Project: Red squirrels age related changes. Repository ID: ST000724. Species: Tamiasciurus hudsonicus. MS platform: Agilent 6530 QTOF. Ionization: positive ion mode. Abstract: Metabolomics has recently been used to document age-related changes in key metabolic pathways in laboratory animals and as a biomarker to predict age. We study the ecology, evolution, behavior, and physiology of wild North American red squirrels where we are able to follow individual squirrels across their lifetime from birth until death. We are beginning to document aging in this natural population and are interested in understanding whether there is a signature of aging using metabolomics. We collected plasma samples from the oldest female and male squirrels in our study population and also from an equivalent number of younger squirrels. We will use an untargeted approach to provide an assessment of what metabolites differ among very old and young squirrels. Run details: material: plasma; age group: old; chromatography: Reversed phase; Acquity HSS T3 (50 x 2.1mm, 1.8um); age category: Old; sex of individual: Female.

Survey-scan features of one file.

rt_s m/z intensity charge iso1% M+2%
1334 618.377 1.3e4 1 49 19
1334 866.514 7.5e3 1 47 -
1334 722.427 6.7e3 - - -
1334 740.418 4.6e3 - - -
1334 301.216 3.9e3 - - -
1334 533.320 3.6e3 - - -
1334 507.331 1.9e4 - - -
1334 480.341 8.2e3 1 41 -
1334 842.517 7.6e3 1 61 -
1334 776.438 5.9e3 1 46 -
1334 723.442 5.7e3 - - -
1334 744.439 4.6e3 - - -
1334 353.267 4.3e3 - - -
1334 416.321 3.8e3 - - -
1334 710.414 3.6e3 1 61 -
1334 754.434 3.6e3 1 58 55
1334 297.241 3.5e3 - - -
1334 830.546 3.5e3 1 64 -
1334 724.434 3.2e3 - - -
1335 551.355 2.2e4 1 40 -
1335 864.504 1.2e4 1 55 -
1335 375.251 9.6e3 1 26 -
1335 293.245 7.3e3 - - -
1335 116.986 4.8e3 - - -
1335 732.428 4.3e3 - - -
1335 437.303 4.2e3 - - -
1335 760.437 3.4e3 - - -
1335 101.965 3.3e3 - - -
1335 292.655 1.3e4 2 33 -
1335 333.241 1.2e4 1 21 -
1335 848.563 9.1e3 1 52 -
1335 273.648 8.2e3 - - -
1335 140.995 7.9e3 - - -
1335 349.238 7.2e3 - - -
1335 386.399 6.4e3 - - -
1335 705.397 5.1e3 - - -
1335 875.509 4.3e3 - - -
1335 167.012 3.7e3 - - -
1335 647.403 3.6e3 - - -
1335 742.425 3.3e3 - - -
1335 762.447 3.3e3 1 59 -
1335 872.557 3.2e3 1 72 -
1336 184.985 2.3e4 1 7 42
1336 84.960 2.3e4 - - -
1336 672.386 2.0e4 1 40 23
1336 595.383 1.9e4 - - -
1336 332.228 1.9e4 - - -
1336 365.269 1.8e4 1 25 -
1336 347.257 1.3e4 1 29 -
1336 145.954 1.1e4 - - -
1336 636.390 1.0e4 1 37 30
1336 624.387 1.0e4 1 42 -
1336 141.959 1.0e4 - - -
1336 99.969 8.3e3 - - -
1336 790.555 7.6e3 - - -
1336 652.391 7.1e3 1 41 -
1336 345.239 6.9e3 1 26 -
1336 658.375 6.7e3 - - -
1336 806.549 6.6e3 1 54 -
1336 590.422 6.3e3 1 44 -
1336 832.562 5.8e3 1 55 -
1336 305.246 5.2e3 - - -
1336 734.426 4.9e3 1 52 -
1336 680.415 4.8e3 1 47 -
1336 382.292 4.7e3 - - -
1336 357.239 4.6e3 - - -
1336 692.414 4.3e3 1 60 -
1336 485.327 4.1e3 - - -
1336 843.522 4.0e3 - - -
1336 720.420 4.0e3 - - -
1336 471.348 3.8e3 - - -
1336 892.541 3.4e3 - - -
1336 639.410 2.1e4 1 50 18
1336 299.258 2.0e4 1 19 -
1336 596.366 1.9e4 1 28 -
1336 504.312 9.3e3 1 40 -
1336 363.254 8.6e3 - - -
1336 634.444 7.0e3 1 50 -
1336 466.299 5.3e3 - - -
1336 263.235 5.2e3 - - -
1336 706.417 4.9e3 1 62 48
1336 716.418 4.5e3 1 49 -
1336 748.435 4.3e3 - - -
1336 417.325 4.2e3 - - -
1336 814.551 4.1e3 - - -
1336 688.395 3.7e3 1 66 -
1336 704.415 3.3e3 - - -
1337 683.434 1.9e4 1 44 16
1337 727.459 1.5e4 - - -
1337 592.336 1.1e4 1 36 -
1337 416.771 8.2e3 - - -
1337 694.422 5.1e3 1 48 -
1337 860.541 3.8e3 - - -
1337 276.634 1.6e4 2 32 -
1337 771.480 1.5e4 - - -
1337 275.634 7.4e3 - - -
1337 277.632 7.2e3 - - -
1337 298.146 5.9e3 - - -
1337 523.800 5.8e3 - - -
1337 297.648 4.8e3 - - -
1337 480.235 4.6e3 - - -
1337 816.535 4.3e3 - - -
1338 525.299 1.9e4 2 42 -
1338 771.965 1.6e4 2 107 -
1338 765.985 1.3e4 2 86 -
1338 610.371 1.2e4 - - -
1338 770.962 7.5e3 - - -
1338 522.796 6.0e3 - - -
1339 903.562 4.6e3 1 49 -
1340 949.626 2.2e4 1 52 18
1340 562.332 7.2e3 1 49 -
1340 606.356 1.1e4 1 53 26
1340 775.986 6.4e3 2 84 -
1340 971.609 6.3e3 1 63 -
1340 353.269 4.5e3 - - -
1340 537.311 4.1e3 - - -
1340 494.295 3.7e3 - - -
1341 580.359 2.0e4 1 38 -
1341 694.410 1.2e4 1 53 24
1341 417.753 9.7e3 2 50 -
1341 476.277 8.5e3 - - -
1341 975.641 7.2e3 1 51 -
1341 301.217 6.8e3 - - -
1341 651.385 6.3e3 - - -
1341 528.820 5.0e3 - - -
1341 790.992 4.8e3 2 91 -
1341 255.212 4.8e3 - - -
1341 439.191 4.7e3 - - -
1341 796.972 4.5e3 2 86 -
1341 507.316 4.0e3 - - -
1341 787.415 2.2e4 - - -
1341 480.311 2.1e4 - - -
1341 831.444 1.4e4 1 56 -
1341 787.986 9.8e3 1 52 -
1341 738.434 9.3e3 1 49 -
1341 745.394 7.5e3 - - -
1341 782.462 6.5e3 1 51 59
1341 549.810 6.0e3 - - -
1341 375.253 5.6e3 - - -
1341 634.374 5.6e3 1 46 -
1341 551.325 4.5e3 - - -
1341 277.216 3.8e3 - - -
1342 875.467 7.1e3 - - -
1342 826.494 5.8e3 1 53 -
1342 812.993 5.5e3 2 102 -
1342 874.574 5.3e3 1 79 -
1342 919.500 4.5e3 - - -
1342 858.574 4.5e3 - - -
1342 442.764 3.3e3 - - -
1342 565.330 1.1e4 2 63 -
1342 301.642 1.1e4 - - -
1342 616.356 1.0e4 - - -
1342 574.317 6.4e3 2 55 -
1342 816.547 5.7e3 1 54 -
1342 302.641 5.2e3 - - -
1342 832.554 5.0e3 - - -
1342 300.641 4.7e3 - - -
1342 351.251 4.3e3 - - -
1342 564.326 4.0e3 - - -
1342 325.654 3.9e3 - - -
1342 309.138 3.5e3 - - -
1343 534.355 2.2e4 - - -
1343 649.403 1.8e4 - - -
1343 321.241 1.8e4 1 23 -
1343 676.418 1.6e4 1 44 29
1343 299.259 1.4e4 1 22 -
1343 341.266 8.9e3 - - -
1343 186.982 8.5e3 - - -
1343 357.242 7.7e3 - - -
1343 556.337 7.2e3 1 45 -
1343 316.666 7.1e3 - - -
1343 664.416 6.0e3 - - -
1343 317.245 4.7e3 - - -
1343 862.542 4.4e3 1 52 -
1343 870.531 4.2e3 1 70 61
1343 742.432 3.8e3 - - -
1343 368.427 3.5e3 - - -
1343 666.404 3.3e3 - - -
1343 84.960 1.9e4 - - -
1343 718.430 1.6e4 1 47 -
1343 527.331 1.5e4 - - -
1343 698.403 1.1e4 - - -
1343 740.416 9.3e3 1 41 -
1343 668.412 9.2e3 1 40 34
1343 644.395 8.7e3 1 45 28
1343 304.656 8.4e3 - - -
1343 141.959 8.2e3 - - -
1343 487.344 5.7e3 - - -
1343 884.531 5.1e3 - - -
1343 694.435 4.9e3 - - -
1343 309.243 4.4e3 - - -
1343 866.520 4.3e3 1 56 -
1343 750.449 4.2e3 - - -
1343 890.523 4.1e3 1 54 97
1343 850.516 3.7e3 - - -
1343 323.252 3.5e3 - - -
1343 702.416 3.4e3 - - -
1343 760.440 3.3e3 - - -
1343 271.633 3.2e3 - - -
1344 506.360 2.0e4 - - -
1344 385.293 1.8e4 1 24 -
1344 704.413 1.5e4 1 49 -
1344 302.245 1.3e4 - - -
1344 145.955 1.1e4 - - -
1344 690.402 1.1e4 1 42 -
1344 834.584 1.0e4 1 52 -
1344 818.587 9.8e3 1 47 -
1344 269.231 9.6e3 - - -
1344 644.389 9.0e3 - - -
1344 281.263 8.2e3 - - -
1344 692.413 7.8e3 - - -
1344 720.438 5.9e3 - - -
1344 622.374 5.6e3 - - -
1344 868.532 5.2e3 - - -
1344 335.256 4.8e3 - - -
1344 744.433 4.7e3 - - -
1344 660.399 4.7e3 - - -
1344 714.414 4.0e3 - - -
1344 804.476 4.0e3 - - -
1344 864.520 3.9e3 1 64 -
1344 748.440 3.8e3 1 46 -
1344 772.445 3.8e3 - - -
1344 116.986 3.4e3 - - -
1344 716.420 3.4e3 1 59 -
1344 429.317 2.2e4 1 28 -
1344 682.428 1.8e4 - - -
1344 658.376 7.2e3 - - -
1344 453.335 7.1e3 - - -
1344 329.246 6.8e3 - - -
1344 553.327 6.2e3 2 53 -
1344 842.571 5.4e3 - - -
1344 543.323 5.1e3 - - -
1344 754.429 3.5e3 - - -
1344 781.517 3.4e3 - - -
1344 663.417 3.4e3 - - -
1344 612.326 3.4e3 - - -
1345 343.193 1.8e4 1 20 -
1345 361.228 1.0e4 1 31 43
1345 533.835 7.4e3 1 37 -
1345 414.431 7.4e3 - - -
1345 453.338 7.1e3 - - -
1345 289.253 4.0e3 - - -
1345 537.319 3.3e3 - - -
1345 795.007 5.1e3 2 60 -
1345 528.815 3.2e3 - - -
1346 810.988 1.3e4 2 86 -
1346 517.373 1.1e4 - - -
1346 805.006 1.1e4 2 93 -
1346 549.816 5.4e3 - - -
1346 548.812 4.4e3 - - -
1346 809.983 5.3e3 2 77 -
1346 552.818 3.4e3 - - -
1347 290.640 1.1e4 2 30 -
1347 780.979 5.8e3 1 53 -
1347 605.424 8.6e3 - - -
1347 288.641 8.4e3 - - -
1347 290.144 8.0e3 - - -
1347 520.806 7.9e3 - - -
1347 649.447 7.6e3 - - -
1347 355.285 7.2e3 - - -
1347 959.608 4.9e3 1 53 -
1347 529.796 3.4e3 - - -
1348 354.410 1.8e4 1 26 -
1348 520.324 1.8e4 1 33 -
1348 259.632 6.9e3 - - -
1348 693.469 6.2e3 - - -
1348 737.498 4.3e3 - - -
1348 970.665 4.3e3 - - -
1348 409.234 3.9e3 - - -
1348 535.830 3.4e3 - - -
1348 536.365 7.3e3 - - -
1348 449.321 4.4e3 - - -
1348 617.281 3.8e3 - - -
1349 622.404 2.3e4 1 33 -
1349 184.985 2.2e4 - - -
1349 513.358 9.5e3 - - -
1349 99.969 8.5e3 - - -
1349 638.400 6.2e3 - - -
1349 596.368 6.2e3 - - -
1349 610.376 4.8e3 - - -
1349 514.352 4.1e3 - - -
1349 329.673 3.9e3 - - -
1349 142.990 3.5e3 - - -
1349 84.960 1.6e4 - - -
1349 676.419 1.3e4 1 39 -
1349 644.390 1.1e4 - - -
1349 140.995 7.9e3 - - -
1349 660.392 6.2e3 1 46 -
1349 692.424 4.9e3 - - -
1349 645.405 4.7e3 - - -
1349 745.443 4.2e3 - - -
1349 810.470 3.7e3 - - -
1349 116.986 3.2e3 - - -
1350 308.191 1.3e4 - - -
1350 329.245 1.2e4 - - -
1350 642.375 9.7e3 1 51 -
1350 267.164 9.3e3 - - -
1350 326.164 8.8e3 - - -
1350 357.241 7.2e3 - - -
1350 652.415 7.0e3 1 53 -
1350 503.326 6.8e3 - - -
1350 766.434 6.5e3 1 49 -
1350 710.420 5.7e3 1 52 -
1350 351.249 5.2e3 - - -
1350 806.483 5.2e3 - - -
1350 680.426 5.0e3 1 48 -
1350 742.429 4.8e3 - - -
1350 776.472 4.4e3 1 66 -
1350 321.240 4.0e3 - - -
1350 691.422 4.0e3 - - -
1350 335.256 3.7e3 - - -
1350 822.483 3.4e3 - - -
1350 816.471 3.3e3 - - -
1350 730.428 2.3e4 1 42 -
1350 594.355 2.1e4 1 35 -
1350 708.441 1.5e4 1 44 -
1350 728.439 1.1e4 1 48 -
1350 658.379 1.0e4 1 46 -
1350 585.374 9.4e3 - - -
1350 632.387 9.1e3 1 45 -
1350 716.422 6.6e3 - - -
1350 637.392 6.5e3 - - -
1350 752.455 4.9e3 - - -
1350 415.287 3.6e3 - - -
1350 686.406 3.3e3 - - -
1350 789.477 3.3e3 - - -
1351 535.332 1.3e4 2 44 -
1351 438.300 7.7e3 - - -
1351 401.268 6.0e3 - - -
1351 639.410 5.8e3 - - -
1351 457.788 5.8e3 - - -
1351 654.384 5.1e3 1 56 60
1351 563.390 4.2e3 - - -
1351 634.400 3.9e3 - - -
1351 600.340 3.7e3 - - -
1351 458.296 3.6e3 - - -
1351 197.119 2.2e4 2 24 -
1351 460.778 1.0e4 - - -
1351 624.388 1.0e4 1 42 25
1351 245.226 9.2e3 - - -
1351 304.155 6.1e3 - - -
1351 794.476 4.9e3 1 45 67
1351 374.759 4.5e3 - - -
1351 284.641 3.9e3 - - -
1352 411.204 1.0e4 - - -
1352 365.264 8.8e3 - - -
1352 628.928 8.5e3 2 94 -
1352 283.641 7.7e3 - - -
1352 555.363 4.1e3 - - -
1352 256.263 2.2e4 - - -
1352 468.309 2.1e4 1 34 -
1352 391.328 5.1e3 - - -
1352 490.295 5.1e3 - - -
1352 808.483 4.3e3 - - -
1353 636.419 2.3e4 - - -
1353 608.390 1.6e4 1 41 21
1353 413.766 7.0e3 - - -
1353 302.651 5.5e3 - - -
1353 303.230 4.9e3 - - -
1353 471.308 3.7e3 - - -
1354 293.663 2.3e4 2 29 -
1354 333.239 1.3e4 1 24 -
1354 415.283 6.9e3 - - -
1354 473.328 4.8e3 - - -
1354 567.843 4.5e3 - - -
1354 608.554 4.2e3 - - -
1354 662.406 2.3e4 - - -
1354 844.524 1.8e4 1 45 -
1354 658.406 1.2e4 1 43 -
1354 432.773 1.2e4 - - -
1354 712.434 1.2e4 1 43 -
1354 738.436 1.1e4 1 53 57
1354 487.359 1.1e4 1 35 -
1354 619.433 9.4e3 - - -
1354 736.439 8.3e3 1 55 -
1354 699.434 7.3e3 - - -
1354 620.406 6.6e3 - - -
1354 433.280 5.7e3 - - -
1354 440.311 5.3e3 - - -
1354 630.379 4.9e3 - - -
1354 349.269 4.8e3 - - -
1354 656.394 4.1e3 1 57 -
1354 824.502 3.8e3 1 60 -
1354 645.418 3.5e3 - - -
1354 586.337 3.2e3 - - -
1355 518.323 2.2e4 1 34 -
1355 804.469 2.2e4 - - -
1355 878.540 2.2e4 1 46 39
1355 768.446 2.0e4 1 42 49
1355 716.430 1.8e4 - - -
1355 900.523 1.7e4 1 50 -
1355 744.442 1.7e4 1 39 -
1355 686.413 1.7e4 1 45 -
1355 732.441 1.7e4 1 47 105
1355 666.430 1.6e4 1 41 -
1355 648.417 1.5e4 1 37 -
1355 884.528 1.5e4 - - -
1355 850.521 1.5e4 1 49 -
1355 634.405 1.4e4 1 41 -
1355 684.406 1.4e4 1 40 -
